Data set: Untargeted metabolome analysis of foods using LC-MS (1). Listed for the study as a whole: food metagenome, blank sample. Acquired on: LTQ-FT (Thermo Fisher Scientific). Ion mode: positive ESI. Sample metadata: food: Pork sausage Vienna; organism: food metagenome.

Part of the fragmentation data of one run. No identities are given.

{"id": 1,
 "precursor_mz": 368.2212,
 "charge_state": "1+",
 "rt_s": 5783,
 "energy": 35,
 "mz_values": [111.9928,135.0334,149.0500,161.0402,173.0698,184.9642,197.1500,208.1386,215.0642,227.0786,239.2791,241.1456,246.2103,253.1562,255.0948,265.2226,279.8266,283.2132,285.2302,286.1441,340.3206,350.3958],
 "intensity_values": [10.6,5.0,10.9,7.3,2.9,3.4,2.5,5.7,4.1,10.0,3.0,9.2,76.5,2.1,96.5,17.3,1.4,100.0,8.1,1.3,2.0,4.1]}

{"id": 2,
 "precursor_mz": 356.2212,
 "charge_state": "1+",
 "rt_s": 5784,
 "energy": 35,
 "mz_values": [135.0256,145.0775,149.0556,158.9368,161.0493,172.9449,174.9230,177.1611,187.0985,189.0087,227.2629,234.2539,241.2483,255.1501,257.2745,258.9600,267.2117,285.2019,287.2701,313.9927,326.2094,338.2439],
 "intensity_values": [24.8,3.1,2.7,3.6,8.4,6.8,10.3,5.2,7.1,6.8,3.3,20.7,5.4,3.2,11.7,2.4,17.3,40.0,100.0,3.1,2.5,4.4]}

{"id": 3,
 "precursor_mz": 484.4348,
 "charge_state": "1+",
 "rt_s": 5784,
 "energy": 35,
 "mz_values": [223.0046,231.0453,305.2403,323.1465,329.0608,371.2337,377.3371,399.1534,408.4061,418.9478,425.4136,435.4167,439.0353,453.2577,457.2956,466.1774,467.3319],
 "intensity_values": [1.0,1.9,4.3,12.6,1.5,2.1,2.0,1.2,3.8,1.9,100.0,1.9,4.0,3.1,5.3,1.3,3.5]}

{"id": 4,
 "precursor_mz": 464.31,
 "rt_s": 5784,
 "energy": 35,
 "mz_values": [310.3749,390.3583,446.3214],
 "intensity_values": [28.0,2.9,100.0]}

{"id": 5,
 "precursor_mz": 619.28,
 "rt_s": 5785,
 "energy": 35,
 "mz_values": [299.3165,308.2270,309.2401,323.2963,334.2462,335.2928,345.0479,346.0398,439.1441,443.2134,445.2089,457.4890,483.4256,506.4414,534.4114,535.4246,537.4180,583.4876,587.5071,591.5388,600.3245,601.3412],
 "intensity_values": [14.8,45.1,4.5,1.6,100.0,7.0,1.8,1.7,2.0,1.9,2.3,2.5,1.8,2.6,3.9,3.1,1.7,3.3,2.3,2.2,11.4,10.3]}

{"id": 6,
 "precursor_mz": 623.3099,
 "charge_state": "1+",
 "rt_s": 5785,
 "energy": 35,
 "mz_values": [227.0756,303.0180,312.2292,362.3657,390.2195,416.2361,425.2618,453.3079,475.3445,494.3854,510.2995,520.3828,538.2268,605.4149],
 "intensity_values": [1.9,1.2,6.8,1.3,1.7,1.7,2.5,7.5,1.3,1.2,12.9,1.9,100.0,1.5]}

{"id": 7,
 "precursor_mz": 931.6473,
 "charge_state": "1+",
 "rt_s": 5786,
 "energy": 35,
 "mz_values": [286.0352,354.0876,401.0278,406.2216,447.8256,463.3232,466.3528,499.8047,515.1790,517.5380,544.1819,551.0649,607.5812,620.2177,638.5323,646.4001,651.2734,709.7164,801.7900,865.6891,895.3942,913.3109],
 "intensity_values": [1.6,3.8,2.2,2.0,9.0,6.3,100.0,4.3,15.8,5.8,7.3,2.0,2.1,12.6,2.0,12.7,1.9,1.7,3.8,8.6,4.1,10.4]}

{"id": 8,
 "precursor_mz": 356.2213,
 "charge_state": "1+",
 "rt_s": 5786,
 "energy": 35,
 "mz_values": [131.0053,134.9820,145.0638,157.0883,160.9941,172.9931,174.9972,184.9042,187.1041,234.1722,241.1854,257.1120,259.0857,267.1310,269.1142,285.2095,287.2071,314.2803,326.3329,337.2255,338.2232,344.3682],
 "intensity_values": [3.3,29.0,3.7,3.6,23.4,4.2,11.7,4.7,5.7,23.7,5.0,15.7,4.1,9.1,3.3,50.0,100.0,4.4,3.3,3.4,7.1,3.4]}

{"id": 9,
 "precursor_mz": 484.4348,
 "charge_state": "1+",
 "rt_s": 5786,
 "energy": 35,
 "mz_values": [209.1191,305.2754,322.7272,323.3380,408.2631,425.3546,453.2927,456.1671,466.1637],
 "intensity_values": [1.6,8.2,1.3,15.2,1.1,100.0,1.9,1.7,2.4]}

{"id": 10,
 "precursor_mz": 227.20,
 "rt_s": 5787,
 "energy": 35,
 "mz_values": [113.9847,128.9452,135.0078,139.1368,143.0818,157.0272,171.1028,185.1254,191.1287,197.0948,209.1326],
 "intensity_values": [2.2,2.5,1.3,1.7,5.5,4.4,5.3,1.5,25.3,1.0,100.0]}

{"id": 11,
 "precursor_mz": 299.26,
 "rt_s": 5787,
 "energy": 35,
 "mz_values": [263.2112,281.2119],
 "intensity_values": [2.2,100.0]}

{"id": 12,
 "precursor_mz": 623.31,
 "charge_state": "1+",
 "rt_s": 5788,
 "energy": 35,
 "mz_values": [227.1577,312.2247,378.3286,390.2355,416.2497,425.2711,453.1504,475.3876,494.3641,510.3538,520.2537,538.2578,605.4692],
 "intensity_values": [1.5,6.7,1.0,1.9,2.2,2.1,5.2,1.8,1.9,7.9,1.5,100.0,2.7]}

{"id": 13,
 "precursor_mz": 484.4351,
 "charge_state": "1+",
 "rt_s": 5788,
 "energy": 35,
 "mz_values": [144.0660,151.0537,221.1173,305.2776,323.3021,341.3857,425.3878,453.3719],
 "intensity_values": [1.2,1.6,1.0,5.0,16.3,2.4,100.0,1.2]}

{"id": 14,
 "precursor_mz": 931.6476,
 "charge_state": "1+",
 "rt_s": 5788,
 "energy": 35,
 "mz_values": [289.9468,611.0269,895.4430],
 "intensity_values": [18.8,99.7,100.0]}

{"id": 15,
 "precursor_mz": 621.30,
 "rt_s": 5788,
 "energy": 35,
 "mz_values": [263.1774,308.1781,309.2007,334.0208,335.2043,336.2159,361.3817,363.7896,443.2542,465.3530,507.2362,513.6624,536.1708,547.3189,571.6608,590.2347,592.3189,597.5148,602.1531,603.3226,604.4794,611.1556],
 "intensity_values": [6.0,11.2,10.8,11.8,23.8,14.7,17.1,4.3,5.8,4.4,7.5,3.8,4.6,4.0,5.3,11.7,4.2,5.9,6.7,100.0,4.2,6.4]}

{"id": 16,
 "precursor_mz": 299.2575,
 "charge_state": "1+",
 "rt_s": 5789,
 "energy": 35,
 "mz_values": [263.1854,281.1322],
 "intensity_values": [1.6,100.0]}

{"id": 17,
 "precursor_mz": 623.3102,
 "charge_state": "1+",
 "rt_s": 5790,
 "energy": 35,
 "mz_values": [227.1820,255.1227,312.1940,390.2439,416.2735,453.1710,475.2077,494.5762,501.5119,509.4581,510.3770,520.4766,538.2524,605.3842],
 "intensity_values": [2.1,1.2,2.6,2.0,1.2,4.3,2.5,1.5,1.7,2.2,7.8,1.5,100.0,1.8]}

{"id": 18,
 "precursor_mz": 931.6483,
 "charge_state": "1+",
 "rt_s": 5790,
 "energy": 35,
 "mz_values": [423.5127,448.1671,466.2290,489.9434,506.0934,571.4619,620.4642,623.4889,635.5759,651.4496,663.5418,693.0601,757.6959,771.1363,776.0850,795.4128,834.5051,841.4952,869.1193,912.3690,913.6535,914.5869],
 "intensity_values": [1.6,12.0,100.0,7.1,10.8,7.5,5.8,5.7,7.4,3.1,5.1,13.3,8.6,8.4,3.5,2.6,6.4,5.5,6.4,18.6,17.0,4.8]}

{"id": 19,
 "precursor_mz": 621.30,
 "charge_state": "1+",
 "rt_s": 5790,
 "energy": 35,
 "mz_values": [308.3400,309.3094,310.1844,325.3766,327.0692,334.2347,335.3229,336.2963,349.0948,432.5131,451.2419,457.4589,478.1720,491.3305,507.5383,508.2353,535.4224,559.4791,563.7150,574.4883,585.3549,603.1807],
 "intensity_values": [14.1,9.7,5.9,7.8,6.2,23.9,47.2,36.6,6.0,9.4,6.3,6.2,5.5,7.4,5.5,10.6,8.1,5.6,9.9,7.1,14.3,100.0]}

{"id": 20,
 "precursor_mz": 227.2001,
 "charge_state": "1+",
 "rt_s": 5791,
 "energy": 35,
 "mz_values": [128.9891,143.0762,157.0381,171.1156,185.0739,191.1773,209.1412],
 "intensity_values": [1.9,4.2,3.7,4.7,2.2,27.1,100.0]}

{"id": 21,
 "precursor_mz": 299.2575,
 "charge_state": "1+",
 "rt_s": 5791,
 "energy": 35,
 "mz_values": [263.1755,281.2258],
 "intensity_values": [2.3,100.0]}

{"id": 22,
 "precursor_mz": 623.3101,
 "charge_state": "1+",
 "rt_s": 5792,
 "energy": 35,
 "mz_values": [192.2377,226.9819,255.1208,312.2321,364.2950,388.2560,390.2347,411.1446,416.3620,425.2238,453.2517,454.2413,475.5659,494.1198,510.4006,511.4514,520.2532,538.2662,539.2518,565.3403,604.8878,606.2104],
 "intensity_values": [1.4,1.2,1.7,4.9,1.5,1.2,4.1,1.1,2.7,3.4,5.4,1.7,1.1,2.5,7.7,2.2,2.7,100.0,87.4,2.9,1.1,1.5]}

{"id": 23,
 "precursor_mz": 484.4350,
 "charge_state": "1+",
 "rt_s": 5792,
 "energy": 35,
 "mz_values": [165.0608,305.1827,323.2225,324.2398,406.9975,425.3456,426.3528,450.2466,467.3769],
 "intensity_values": [1.9,4.4,21.6,5.5,1.0,100.0,36.6,1.6,3.7]}

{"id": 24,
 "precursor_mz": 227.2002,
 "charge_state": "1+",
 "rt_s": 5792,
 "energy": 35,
 "mz_values": [114.0421,128.9904,135.0958,138.9618,142.9907,153.1178,157.0789,171.0418,185.0816,191.1059,209.2240],
 "intensity_values": [1.2,1.7,1.4,1.1,4.8,1.0,4.9,4.3,2.2,24.1,100.0]}

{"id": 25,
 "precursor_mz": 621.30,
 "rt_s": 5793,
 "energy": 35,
 "mz_values": [269.2790,299.3214,308.2222,309.2020,334.4087,335.2342,336.2858,340.3132,361.2228,367.4550,421.4783,488.7638,491.4267,499.3322,506.6091,507.4016,535.1160,536.2432,537.1600,593.5893,602.5677,603.3542],
 "intensity_values": [14.7,10.8,28.3,38.5,60.1,80.5,53.6,12.5,40.6,13.7,12.5,16.5,10.6,13.2,12.0,37.5,25.9,16.9,12.7,26.1,29.2,100.0]}

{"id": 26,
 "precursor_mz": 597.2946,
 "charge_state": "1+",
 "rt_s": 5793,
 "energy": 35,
 "mz_values": [251.2018,364.2767,427.1421,484.2487,512.2809,513.2704],
 "intensity_values": [2.1,3.4,1.5,1.7,100.0,34.6]}

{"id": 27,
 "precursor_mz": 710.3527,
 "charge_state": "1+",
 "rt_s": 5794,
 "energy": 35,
 "mz_values": [512.4191,597.3060],
 "intensity_values": [18.4,100.0]}

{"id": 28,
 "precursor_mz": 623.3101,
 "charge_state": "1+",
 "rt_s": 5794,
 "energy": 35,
 "mz_values": [277.1801,312.1395,331.2237,364.3347,371.3003,372.3383,390.2139,391.0001,416.3722,453.2288,454.2259,494.2648,510.2633,511.3152,538.3061,539.2505,565.4127,605.5985],
 "intensity_values": [1.3,3.5,1.4,3.7,1.2,1.3,1.8,1.2,1.7,3.0,1.9,1.4,7.1,3.2,100.0,91.4,2.8,1.7]}

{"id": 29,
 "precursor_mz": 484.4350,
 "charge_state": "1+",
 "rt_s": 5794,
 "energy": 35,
 "mz_values": [131.9701,165.0211,223.0468,305.1862,306.3203,321.3506,323.1184,324.1340,342.3094,425.2929,426.3507,443.4156,453.3409,467.5311,468.2372],
 "intensity_values": [1.1,1.7,1.8,3.9,1.1,1.9,17.1,13.2,2.0,100.0,44.3,2.2,1.6,1.5,1.2]}

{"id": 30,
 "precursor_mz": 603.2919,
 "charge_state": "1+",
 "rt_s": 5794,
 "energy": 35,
 "mz_values": [189.1734,202.9959,249.2291,269.2617,287.3223,299.1246,317.2631,325.1783,335.1779,343.2482,361.4005,441.2069,449.1174,515.3723,516.4372,517.5986,519.4642,576.2823,584.7957,585.4407,586.9254,593.6252],
 "intensity_values": [4.4,3.6,3.4,55.8,73.7,3.1,8.6,10.2,8.2,3.4,100.0,16.1,5.5,3.9,8.1,3.7,4.7,3.9,8.5,40.7,4.2,3.1]}

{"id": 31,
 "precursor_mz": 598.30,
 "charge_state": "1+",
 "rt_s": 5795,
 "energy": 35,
 "mz_values": [251.2334,364.0878,427.2478,449.2548,484.3219,512.2421,513.2508],
 "intensity_values": [2.7,3.9,2.0,1.1,2.5,100.0,28.9]}

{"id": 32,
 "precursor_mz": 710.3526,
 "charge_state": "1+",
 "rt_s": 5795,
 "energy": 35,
 "mz_values": [512.2928,597.2141],
 "intensity_values": [30.4,100.0]}

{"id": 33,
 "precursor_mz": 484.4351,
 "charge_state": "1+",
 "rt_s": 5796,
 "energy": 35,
 "mz_values": [215.1348,290.3392,305.2439,323.1420,324.2927,392.2692,392.9638,399.2307,425.3326,426.3681,439.1877,468.3791],
 "intensity_values": [1.1,3.2,12.2,13.7,20.1,1.3,3.5,1.3,68.3,100.0,1.8,1.1]}

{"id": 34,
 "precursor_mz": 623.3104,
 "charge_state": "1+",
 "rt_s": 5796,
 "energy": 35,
 "mz_values": [312.1880,390.2910,453.2167,510.3005,511.4156,538.2523,539.2835,605.4192],
 "intensity_values": [2.1,1.6,3.1,2.6,2.2,100.0,49.5,1.5]}

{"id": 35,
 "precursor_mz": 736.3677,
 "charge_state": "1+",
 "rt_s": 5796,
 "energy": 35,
 "mz_values": [390.2909,474.7106,538.2778,623.1528,623.8495,718.5255],
 "intensity_values": [1.5,1.2,68.6,100.0,1.1,2.4]}

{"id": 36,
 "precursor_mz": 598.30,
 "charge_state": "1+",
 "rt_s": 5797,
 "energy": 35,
 "mz_values": [251.2088,364.2985,427.2316,428.2118,484.2883,512.2607,513.2397],
 "intensity_values": [4.9,2.2,2.8,2.0,2.7,100.0,56.9]}

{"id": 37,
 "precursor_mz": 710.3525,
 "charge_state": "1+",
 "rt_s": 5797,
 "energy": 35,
 "mz_values": [512.2437,597.2770,692.3083],
 "intensity_values": [30.6,100.0,1.2]}

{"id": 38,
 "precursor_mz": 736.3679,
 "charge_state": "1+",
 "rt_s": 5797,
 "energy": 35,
 "mz_values": [475.2035,538.3424,623.2059,718.0884],
 "intensity_values": [1.0,81.0,100.0,2.1]}

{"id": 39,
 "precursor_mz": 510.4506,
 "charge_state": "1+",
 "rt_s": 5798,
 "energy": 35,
 "mz_values": [156.9055,205.0403,209.2159,227.0885,241.1567,255.1241,269.0306,283.1133,297.2105,311.2115,325.2711,339.2727,349.3406,352.2913,353.3413,362.0402,381.3453,425.4716,449.1158,451.2867,467.3248,481.1464],
 "intensity_values": [18.1,25.4,33.3,21.9,24.8,18.4,48.9,40.6,84.4,100.0,20.4,85.8,93.1,16.0,31.8,17.5,37.1,17.5,22.2,56.3,15.4,26.8]}

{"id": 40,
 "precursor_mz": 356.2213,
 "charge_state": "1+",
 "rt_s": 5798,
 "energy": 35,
 "mz_values": [135.0440,136.0411,148.9787,159.0625,160.9875,161.9983,173.1612,175.0939,185.0750,186.9412,189.1068,234.2632,235.1721,237.1345,257.2021,267.2514,285.1569,286.2086,287.2148,288.1864,326.2663,339.3267],
 "intensity_values": [32.2,4.0,4.5,4.5,16.9,3.1,6.9,15.9,3.0,9.9,3.9,15.9,3.3,5.4,14.7,10.6,41.4,15.4,100.0,30.0,3.2,3.9]}

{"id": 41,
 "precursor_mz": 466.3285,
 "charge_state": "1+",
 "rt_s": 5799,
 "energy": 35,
 "mz_values": [173.0241,251.1016,311.3699,422.6609,423.3073,448.2743],
 "intensity_values": [1.4,1.1,1.6,2.3,23.7,100.0]}

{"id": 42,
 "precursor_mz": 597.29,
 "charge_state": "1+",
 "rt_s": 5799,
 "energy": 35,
 "mz_values": [251.1891,364.1218,427.1919,484.3362,512.2191],
 "intensity_values": [2.0,2.4,1.0,1.7,100.0]}

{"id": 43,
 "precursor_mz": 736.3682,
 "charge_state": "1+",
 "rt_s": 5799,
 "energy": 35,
 "mz_values": [538.3502,623.1171],
 "intensity_values": [62.5,100.0]}

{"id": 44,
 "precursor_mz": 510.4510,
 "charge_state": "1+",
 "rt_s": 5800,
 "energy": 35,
 "mz_values": [163.0332,209.1430,223.1328,226.9743,241.1259,247.2794,255.2517,269.0506,283.1731,297.1719,311.2402,325.2986,331.2377,339.1713,349.3259,367.2542,381.2582,395.1484,449.1866,451.3453,455.1920,492.2948],
 "intensity_values": [29.7,35.4,25.2,38.2,39.2,21.8,35.1,31.3,46.1,57.1,43.7,25.8,41.5,37.5,100.0,30.5,26.2,22.0,22.6,50.0,26.0,34.4]}

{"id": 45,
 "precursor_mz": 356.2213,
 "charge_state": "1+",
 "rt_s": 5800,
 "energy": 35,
 "mz_values": [134.9590,136.0772,148.8433,159.0250,160.9288,161.9133,172.9795,174.9873,175.9526,187.1669,189.1497,234.2773,237.1266,257.2629,258.1914,267.2554,268.1896,285.1655,286.2386,287.1846,288.2674,339.3044],
 "intensity_values": [34.8,5.1,5.1,4.7,17.6,5.2,9.0,16.4,6.5,7.8,5.0,18.6,5.7,15.7,7.3,13.6,5.2,53.4,23.7,100.0,37.5,7.6]}

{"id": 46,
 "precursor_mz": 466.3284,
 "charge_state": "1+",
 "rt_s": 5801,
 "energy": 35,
 "mz_values": [173.0699,312.3611,405.0641,423.2775,448.2511],
 "intensity_values": [1.5,1.2,1.8,35.9,100.0]}

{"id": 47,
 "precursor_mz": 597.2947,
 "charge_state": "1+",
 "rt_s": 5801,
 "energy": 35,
 "mz_values": [251.1660,364.1677,427.2924,484.2579,512.2731],
 "intensity_values": [1.5,1.5,1.4,1.4,100.0]}

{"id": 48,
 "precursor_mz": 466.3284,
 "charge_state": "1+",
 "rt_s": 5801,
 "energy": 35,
 "mz_values": [172.9939,312.3485,423.2454,424.3680,448.3320,449.2878],
 "intensity_values": [2.6,1.7,13.2,27.8,39.4,100.0]}

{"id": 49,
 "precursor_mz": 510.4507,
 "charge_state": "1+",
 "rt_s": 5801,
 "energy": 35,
 "mz_values": [156.8804,177.1116,195.0079,223.1456,227.1583,237.2101,241.1884,255.2193,265.2571,269.1777,283.1646,297.2139,311.2998,325.2510,331.3813,339.3471,349.3598,353.1594,367.2762,381.3888,395.2311,451.3728],
 "intensity_values": [17.5,15.8,16.5,24.0,17.3,15.8,48.1,50.5,14.7,50.8,75.5,55.4,64.4,60.5,70.8,43.8,100.0,32.1,29.3,27.8,16.5,40.6]}

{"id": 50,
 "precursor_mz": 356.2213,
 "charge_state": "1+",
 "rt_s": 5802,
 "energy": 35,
 "mz_values": [134.9990,136.0411,146.0643,158.9857,161.0393,162.0686,173.0039,175.1187,176.1071,177.0472,186.9196,234.2410,257.2131,258.1905,267.2168,268.1777,285.2224,286.2950,287.1474,288.2706,338.3947,339.2218],
 "intensity_values": [45.8,7.3,8.4,10.6,16.6,8.7,9.0,27.9,9.7,6.8,6.7,17.3,13.7,9.7,14.9,8.9,42.7,30.8,100.0,73.4,8.0,13.3]}

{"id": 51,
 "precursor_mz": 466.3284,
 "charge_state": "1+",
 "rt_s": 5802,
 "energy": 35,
 "mz_values": [173.0228,405.3139,423.2984,447.5132,448.2771],
 "intensity_values": [2.0,1.2,37.6,26.5,100.0]}

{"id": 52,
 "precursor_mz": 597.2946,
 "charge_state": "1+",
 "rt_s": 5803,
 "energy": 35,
 "mz_values": [251.2946,364.0972,427.2016,484.2878,512.2619],
 "intensity_values": [2.0,1.8,1.9,1.3,100.0]}

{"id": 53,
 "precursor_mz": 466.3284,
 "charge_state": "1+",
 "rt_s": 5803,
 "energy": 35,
 "mz_values": [172.8817,252.3168,382.4606,423.3371,424.3171,448.5296,449.3482],
 "intensity_values": [2.1,1.4,1.1,3.8,29.6,14.0,100.0]}

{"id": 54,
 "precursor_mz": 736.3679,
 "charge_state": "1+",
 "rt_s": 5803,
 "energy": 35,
 "mz_values": [538.2673,539.2943,577.3178,623.2067,624.1252,718.6313,719.4094],
 "intensity_values": [21.6,63.7,1.0,24.1,100.0,2.9,2.0]}

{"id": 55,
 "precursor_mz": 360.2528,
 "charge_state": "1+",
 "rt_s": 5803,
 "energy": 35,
 "mz_values": [134.9160,177.1092,184.1811,187.1681,191.0498,238.2381,251.3059,252.2524,255.1881,257.2444,265.1854,266.0975,269.2049,275.2328,277.1953,287.2184,328.2639,330.3717,331.1588,341.3227,342.3564,343.3516],
 "intensity_values": [38.6,11.0,6.7,9.3,6.3,60.1,29.8,33.3,6.7,9.5,17.9,12.2,12.2,13.4,10.9,56.2,8.2,21.8,5.8,100.0,70.1,27.1]}

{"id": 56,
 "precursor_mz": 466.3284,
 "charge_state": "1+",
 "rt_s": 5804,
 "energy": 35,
 "mz_values": [172.9885,251.9924,404.8803,406.0169,423.2211,424.2816,449.2086],
 "intensity_values": [1.7,1.1,1.1,1.4,6.9,28.6,100.0]}

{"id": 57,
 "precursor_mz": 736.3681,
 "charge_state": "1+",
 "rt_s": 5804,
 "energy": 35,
 "mz_values": [538.2590,539.3597,541.4676,543.4931,623.4260,624.2801,719.2067],
 "intensity_values": [24.3,65.4,1.5,1.2,35.3,100.0,3.5]}

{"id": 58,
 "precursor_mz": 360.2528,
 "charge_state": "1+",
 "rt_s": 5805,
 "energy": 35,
 "mz_values": [134.9666,145.0924,147.0948,177.0916,213.2054,238.1081,239.2015,248.2248,251.2858,252.2985,265.1973,269.2750,277.1203,287.3457,312.2209,315.3481,323.1056,328.3746,330.2249,341.2657,342.2907,343.2906],
 "intensity_values": [18.1,3.2,2.9,2.7,2.1,27.1,1.9,2.3,20.8,5.8,15.1,7.2,4.6,30.9,2.5,6.7,2.1,2.4,16.0,100.0,49.4,16.3]}

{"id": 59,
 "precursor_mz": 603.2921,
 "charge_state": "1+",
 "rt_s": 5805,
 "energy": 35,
 "mz_values": [189.1593,202.9856,207.1458,259.1853,269.2847,287.3200,299.0708,317.1296,325.2704,335.1846,343.3280,361.2640,421.1766,440.7268,441.3482,449.3472,466.3582,511.5106,517.2460,523.0028,584.6102,585.4808],
 "intensity_values": [2.3,2.4,2.4,3.4,73.6,51.3,5.2,18.8,2.5,6.1,5.2,100.0,2.5,2.8,20.4,3.6,2.4,3.2,9.0,2.3,14.8,33.5]}

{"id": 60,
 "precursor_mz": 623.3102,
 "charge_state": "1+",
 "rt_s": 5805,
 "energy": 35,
 "mz_values": [280.0894,307.0772,313.2684,373.3417,390.3474,391.2815,392.3535,427.1935,437.3421,454.1357,455.1064,475.8192,477.4018,498.4452,511.3786,512.4588,538.2305,539.2910,540.3004,541.4216,589.1529,607.2927],
 "intensity_values": [1.1,2.3,1.6,3.8,1.7,2.1,2.0,1.9,1.4,1.6,1.4,1.2,1.6,1.9,4.7,15.8,18.2,100.0,96.7,1.2,2.3,2.0]}
